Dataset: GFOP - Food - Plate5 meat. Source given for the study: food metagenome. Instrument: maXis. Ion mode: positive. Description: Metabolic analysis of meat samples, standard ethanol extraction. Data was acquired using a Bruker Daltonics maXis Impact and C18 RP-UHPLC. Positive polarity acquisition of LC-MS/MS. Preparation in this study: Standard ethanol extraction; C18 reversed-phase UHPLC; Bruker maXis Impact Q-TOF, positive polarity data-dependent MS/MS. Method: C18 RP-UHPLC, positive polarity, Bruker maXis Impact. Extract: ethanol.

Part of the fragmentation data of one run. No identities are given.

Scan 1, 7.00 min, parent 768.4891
strong (>30%): 227.205
medium (5-30%): 765.453 228.208 765.954 133.089 766.457 89.062
weak (<5%): 177.116 766.959 184.077 481.271 437.242 183.178

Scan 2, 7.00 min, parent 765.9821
strong (>30%): 227.205
medium (5-30%): 228.208 133.089 89.063 177.116
weak (<5%): 184.077 183.178 287.155 331.182

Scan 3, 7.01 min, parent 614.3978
strong (>30%): 227.205
medium (5-30%): 611.358 228.209 133.088 611.861 89.062 612.361
weak (<5%): 177.116 183.178 111.047 155.074 287.154

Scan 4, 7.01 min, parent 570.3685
strong (>30%): 227.205 184.077
medium (5-30%): 228.207 133.088 567.330 89.062 104.109 567.833
weak (<5%): 177.116 183.178 568.340 387.300 155.073 243.129 199.101 95.051 111.046

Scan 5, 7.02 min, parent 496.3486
strong (>30%): 184.077
medium (5-30%): 104.109 496.348 125.002 185.080 313.279
weak (<5%): 478.338 86.099 258.114

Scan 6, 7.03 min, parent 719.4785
strong (>30%): 227.204
medium (5-30%): 228.207 133.088
weak (<5%): 89.062 177.115 183.178 243.126 331.181

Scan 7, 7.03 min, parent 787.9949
strong (>30%): 227.205
medium (5-30%): 184.077 228.208 133.089 177.115 89.063
weak (<5%): 287.153

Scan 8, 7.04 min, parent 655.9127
strong (>30%): 227.205
medium (5-30%): 228.208 133.088 89.062
weak (<5%): 177.116 183.177 155.073 287.155

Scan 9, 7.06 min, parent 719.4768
strong (>30%): 227.204
medium (5-30%): 133.088 228.207 89.062 177.115
weak (<5%): 184.076 707.466 243.126 663.443 183.178 199.097 437.238 287.153

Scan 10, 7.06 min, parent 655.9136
strong (>30%): 227.204
medium (5-30%): 228.208 133.087 89.062
weak (<5%): 177.116 229.208 619.415 183.177 155.074 287.151

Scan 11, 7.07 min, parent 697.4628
strong (>30%): 227.204
medium (5-30%): 228.207 133.088
weak (<5%): 89.061 663.443 177.116 243.127 155.071 437.240 183.176 619.412 111.047

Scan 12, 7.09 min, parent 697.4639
strong (>30%): 227.203
medium (5-30%): 133.086 228.207 89.061
weak (<5%): 188.096 391.320 177.114 390.317 255.234 610.349 243.125 663.427 695.415 592.342

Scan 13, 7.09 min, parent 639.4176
strong (>30%): 639.417
medium (5-30%): 636.379 227.204 636.877
weak (<5%): 637.379 133.088 228.209 637.884 177.113 89.062 240.111

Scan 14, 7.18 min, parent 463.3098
strong (>30%): 463.309
medium (5-30%): 385.299 417.248
weak (<5%): 227.205 461.299 289.146 290.150

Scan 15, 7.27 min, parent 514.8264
strong (>30%): 227.203
medium (5-30%): 228.206
weak (<5%): 89.062 133.088 99.046 340.294 183.177

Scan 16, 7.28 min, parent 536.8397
strong (>30%): 227.203
medium (5-30%): 228.206 133.087
weak (<5%): 89.062 183.175

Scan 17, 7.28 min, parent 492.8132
strong (>30%): 227.203
medium (5-30%): 228.206
weak (<5%): 133.087 89.062 177.115 183.176 99.048

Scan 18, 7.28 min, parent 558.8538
strong (>30%): 227.203
medium (5-30%): 228.206 133.088
weak (<5%): 89.063 129.056 177.115 229.206

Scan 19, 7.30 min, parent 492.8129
strong (>30%): 227.204
medium (5-30%): 228.207 155.014
weak (<5%): 339.296 133.091 184.074 89.060 238.098 155.075 99.046

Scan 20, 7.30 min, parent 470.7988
strong (>30%): 227.203
medium (5-30%): 228.209
weak (<5%): 327.292 89.063 251.090 194.069 123.119 133.089 240.095 174.078

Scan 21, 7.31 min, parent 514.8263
strong (>30%): 227.203 340.295 339.294
medium (5-30%): 228.205 341.298 155.011 173.022 95.088
weak (<5%): 89.060 177.114 133.088 109.103 110.105 437.240

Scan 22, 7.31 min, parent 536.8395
strong (>30%): 227.203
medium (5-30%): 228.206 89.062 255.232 534.295 133.082 111.048 339.294 340.300 184.075
weak (<5%): 535.300 109.103 140.068 177.114

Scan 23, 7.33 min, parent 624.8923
strong (>30%): 622.035
medium (5-30%): 227.203 623.037 540.011
weak (<5%): 228.206 477.995 558.023

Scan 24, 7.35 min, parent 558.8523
strong (>30%): 227.203
medium (5-30%): 228.206 133.087
weak (<5%): 89.062 183.177

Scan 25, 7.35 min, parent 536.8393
strong (>30%): 227.203
medium (5-30%): 228.206 133.087
weak (<5%): 89.062 183.176

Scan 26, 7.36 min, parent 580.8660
strong (>30%): 227.203
medium (5-30%): 228.205 133.087 255.235
weak (<5%): 89.062 99.045

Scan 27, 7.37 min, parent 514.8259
strong (>30%): 227.203
medium (5-30%): 228.207 133.088
weak (<5%): 89.062 99.046 111.046

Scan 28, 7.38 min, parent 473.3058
strong (>30%): 227.203
medium (5-30%): 228.206 470.269 470.769
weak (<5%): 89.062 133.088 471.272 99.046 251.083 277.099 87.046

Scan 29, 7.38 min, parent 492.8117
strong (>30%): 227.203
medium (5-30%): 228.207
weak (<5%): 133.088 89.061 238.099 277.099 155.072 260.111

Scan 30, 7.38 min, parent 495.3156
strong (>30%): 227.203
medium (5-30%): 228.206 492.282 492.782
weak (<5%): 133.087 493.283 89.060 99.046 493.316 87.046 182.072

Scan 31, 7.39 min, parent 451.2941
strong (>30%): 227.203
medium (5-30%): 228.206 448.255 448.757 277.098
weak (<5%): 133.086 89.062 449.259 251.082 207.056 216.086 99.045 161.066 260.112 238.098 111.046 182.072 95.088

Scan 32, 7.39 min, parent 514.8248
strong (>30%): 227.203
medium (5-30%): 228.207 133.088
weak (<5%): 89.062 183.177 233.069 229.205 155.070 216.086 340.296 207.059

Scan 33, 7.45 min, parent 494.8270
strong (>30%): 227.202 493.317
medium (5-30%): 228.206 133.087
weak (<5%): 492.279 196.085 89.060 218.101 174.074 251.083 337.212 255.233 492.780 277.096

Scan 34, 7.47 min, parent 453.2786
strong (>30%): 227.202
medium (5-30%): 453.276 280.301 228.206 450.266 89.062 450.769 281.306 298.315
weak (<5%): 196.085 133.088 174.075 251.082 262.142 233.069 111.049 451.266 161.070

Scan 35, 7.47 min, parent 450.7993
strong (>30%): 227.202 449.290
medium (5-30%): 448.256 228.206 280.301 448.756 161.067 281.305
weak (<5%): 251.078 277.098 111.045 298.305 87.045 340.201

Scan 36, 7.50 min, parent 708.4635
strong (>30%): 708.463 255.234
medium (5-30%): 256.236
weak (<5%): 133.086 705.433 227.202 89.061 228.206 177.113 437.237

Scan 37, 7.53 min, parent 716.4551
strong (>30%): 255.234
medium (5-30%): 713.421 713.923 256.237 133.087 714.424 184.074 89.062 177.113
weak (<5%): 714.926 437.239 287.151 257.239 375.203 211.207 331.178

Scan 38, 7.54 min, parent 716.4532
strong (>30%): 255.234
medium (5-30%): 713.420 713.921 256.237 133.087 714.421 184.075 89.062
weak (<5%): 177.113 714.925 211.208 437.239 481.263 257.240 171.139 243.125

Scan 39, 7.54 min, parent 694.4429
strong (>30%): 255.234 227.202 691.407
medium (5-30%): 691.908 256.236 133.087 692.410 89.061
weak (<5%): 177.113 692.910 211.207 257.240 331.178 287.149 228.205

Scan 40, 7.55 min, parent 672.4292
strong (>30%): 255.233
medium (5-30%): 669.393 669.893 256.236 133.087 670.396
weak (<5%): 89.061 177.113 211.207 257.238 670.899 155.071 199.098

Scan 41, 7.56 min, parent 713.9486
strong (>30%): 255.234
medium (5-30%): 256.237 133.087
weak (<5%): 89.061 177.114 184.075 171.139 331.177 211.206 287.153 375.204 437.240 155.071 243.125

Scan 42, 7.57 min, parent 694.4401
strong (>30%): 255.233
medium (5-30%): 691.404 691.907 256.236 692.406 133.086
weak (<5%): 89.061 692.908 177.113 287.151 199.097 243.126 171.138 227.200

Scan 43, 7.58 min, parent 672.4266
strong (>30%): 255.233
medium (5-30%): 669.393 256.237 669.895 670.397 133.087 89.061
weak (<5%): 375.254 177.113 171.138 211.207 670.894 243.122 287.150

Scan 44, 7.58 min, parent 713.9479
strong (>30%): 255.233
medium (5-30%): 256.237 133.087 89.061 184.073
weak (<5%): 177.114 171.138 331.177 287.151 257.239

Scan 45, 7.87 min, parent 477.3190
strong (>30%): 477.319
medium (5-30%): 474.348 475.352
weak (<5%): 337.163 199.093 156.076 215.089 473.343 127.038 186.086 142.058

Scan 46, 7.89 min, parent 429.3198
strong (>30%): 429.319
weak (<5%): 121.065 165.093 271.156 293.137 261.225

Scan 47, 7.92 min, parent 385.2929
strong (>30%): 385.292
medium (5-30%): 121.065
weak (<5%): 227.127 165.092 89.062 122.069 249.108

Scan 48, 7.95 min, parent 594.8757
strong (>30%): 255.232
medium (5-30%): 256.235 133.086
weak (<5%): 89.061 177.112 283.264 479.246 257.238 99.045

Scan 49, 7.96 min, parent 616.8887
strong (>30%): 255.232 540.006
medium (5-30%): 256.235 133.087 283.263 558.015 477.986 309.277 89.061 475.999 455.987 393.972 177.111 437.233
weak (<5%): 415.969 525.294 284.268 413.977

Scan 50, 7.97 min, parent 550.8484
strong (>30%): 255.232
medium (5-30%): 256.235
weak (<5%): 89.061 133.087

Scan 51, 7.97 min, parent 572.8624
strong (>30%): 255.232
medium (5-30%): 256.235 133.086 89.060
weak (<5%): 177.111 283.263 211.208 257.238 99.045 435.222 111.044

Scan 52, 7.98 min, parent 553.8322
strong (>30%): 553.828 255.232
medium (5-30%): 256.236 550.821
weak (<5%): 89.061 133.085 551.323 99.045 550.318 257.238 435.221 391.195 305.157

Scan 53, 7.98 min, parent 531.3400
strong (>30%): 255.232
medium (5-30%): 256.234 528.306 528.808
weak (<5%): 133.086 529.308 89.061 257.239 99.045

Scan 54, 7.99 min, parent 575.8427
strong (>30%): 255.232 575.840
medium (5-30%): 283.263 256.235 133.086 89.061 572.837
weak (<5%): 481.257 309.278 177.112 184.076 257.235 349.182 479.244 99.045 572.328 573.335 525.294

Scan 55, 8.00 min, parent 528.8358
strong (>30%): 255.232
medium (5-30%): 256.235
weak (<5%): 133.086 89.062 435.220

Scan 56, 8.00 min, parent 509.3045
strong (>30%): 255.231 509.300
medium (5-30%): 256.235 506.292 506.791 507.295
weak (<5%): 133.086 89.061 251.079 257.238

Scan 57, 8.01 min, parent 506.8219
strong (>30%): 255.231
medium (5-30%): 256.235
weak (<5%): 133.085 89.061 238.095 99.044 277.096 257.239

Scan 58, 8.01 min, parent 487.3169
strong (>30%): 255.231
medium (5-30%): 256.235 484.279 484.780
weak (<5%): 485.280 133.086 89.061 257.236

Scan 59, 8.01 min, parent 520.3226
strong (>30%): 255.231
medium (5-30%): 256.236 184.072 227.200 421.221 155.072 121.065 381.189 89.060 255.190
weak (<5%): 495.270 391.196 99.044 133.088 177.114 256.207 111.040 200.102

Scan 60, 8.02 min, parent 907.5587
strong (>30%): 907.558
medium (5-30%): 255.231 256.235
weak (<5%): 283.263 133.086 903.605 257.237 904.611 309.278 89.061 177.112
